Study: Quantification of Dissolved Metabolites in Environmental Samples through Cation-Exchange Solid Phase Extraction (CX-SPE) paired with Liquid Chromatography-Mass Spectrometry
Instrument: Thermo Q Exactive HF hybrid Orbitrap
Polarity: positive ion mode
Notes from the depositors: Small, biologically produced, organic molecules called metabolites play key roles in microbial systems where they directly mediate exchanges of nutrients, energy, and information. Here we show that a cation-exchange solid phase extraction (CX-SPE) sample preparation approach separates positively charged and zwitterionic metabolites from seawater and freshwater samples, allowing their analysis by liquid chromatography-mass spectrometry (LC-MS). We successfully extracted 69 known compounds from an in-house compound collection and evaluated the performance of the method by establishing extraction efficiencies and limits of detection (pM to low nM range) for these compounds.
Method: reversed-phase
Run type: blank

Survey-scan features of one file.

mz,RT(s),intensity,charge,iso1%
180.951,370,4.8e4,-,-
163.039,371,1.2e5,-,-
199.988,372,2.8e5,-,-
167.549,373,1.6e5,-,-
180.575,374,4.6e4,-,-
183.989,374,8.1e4,-,-
199.133,374,4.7e4,-,-
143.107,375,7.7e4,-,-
184.081,375,4.0e4,-,-
201.131,375,5.4e4,-,-
233.202,375,1.5e5,-,-
216.095,376,1.2e5,-,-
102.027,376,5.1e4,-,-
145.044,376,3.9e4,-,-
158.986,376,6.9e4,-,-
94.547,378,7.8e4,-,-
222.536,378,4.6e4,-,-
167.549,378,1.4e5,-,-
360.191,378,4.3e4,-,-
218.157,379,1.2e5,-,-
209.154,379,9.6e4,-,-
361.197,379,5.4e4,-,-
227.164,379,4.6e4,-,-
153.128,379,4.0e4,-,-
251.934,379,4.0e4,-,-
149.096,380,7.0e4,-,-
183.989,381,7.1e4,-,-
240.069,381,6.4e4,-,-
95.086,381,9.1e4,-,-
139.112,381,8.9e4,-,-
198.149,381,6.5e4,-,-
187.133,381,6.1e4,-,-
117.070,382,7.4e4,-,-
123.081,382,5.0e4,-,-
184.003,382,1.3e5,-,-
145.065,382,1.1e5,-,-
195.138,382,7.6e4,-,-
157.122,382,6.6e4,-,-
258.207,382,5.9e4,-,-
213.149,382,5.4e4,-,-
173.060,382,4.4e4,-,-
260.186,382,4.0e4,-,-
215.128,382,4.0e4,-,-
135.081,382,3.8e4,-,-
296.142,382,8.0e4,-,-
209.077,383,9.3e4,-,-
183.989,383,6.9e4,-,-
225.149,383,6.8e4,-,-
285.106,383,5.4e4,-,-
216.160,383,5.2e4,-,-
189.065,383,4.3e4,-,-
222.532,383,6.3e4,-,-
311.944,383,5.4e4,-,-
147.081,384,6.8e4,-,-
213.091,384,1.1e5,-,-
99.988,384,4.4e4,-,-
180.575,385,4.2e4,-,-
102.092,386,1.8e5,-,-
156.991,386,1.5e5,-,-
183.989,386,7.6e4,-,-
168.010,386,8.2e4,-,-
184.038,387,4.0e4,-,-
184.170,387,1.6e5,-,-
124.041,387,1.5e5,-,-
222.534,387,5.5e4,-,-
180.544,387,4.2e4,-,-
392.288,387,3.8e4,-,-
167.549,388,1.7e5,-,-
304.691,388,4.7e4,-,-
209.077,388,7.5e4,-,-
195.994,389,8.6e4,-,-
216.097,389,1.4e5,-,-
183.989,390,7.7e4,-,-
356.186,390,2.0e5,1,23
223.013,391,1.0e5,-,-
151.076,391,8.9e4,-,-
101.980,391,4.0e4,-,-
213.925,391,3.9e4,-,-
372.064,391,3.9e4,-,-
111.541,392,2.0e5,-,-
145.044,392,4.4e4,-,-
177.055,392,7.1e4,-,-
191.070,392,3.8e4,-,-
102.092,392,1.9e5,-,-
195.102,392,1.8e5,1,14
249.937,392,8.4e4,-,-
382.057,392,5.5e4,-,-
156.991,392,1.4e5,-,-
183.989,392,7.1e4,-,-
178.568,393,3.9e4,-,-
209.077,394,9.1e4,-,-
199.988,395,2.8e5,-,-
438.083,395,9.6e4,-,-
183.989,395,8.6e4,-,-
222.533,395,5.3e4,-,-
227.164,395,4.9e4,-,-
125.038,396,1.7e5,-,-
250.090,396,4.2e4,-,-
305.207,396,9.7e4,-,-
177.055,397,7.2e4,-,-
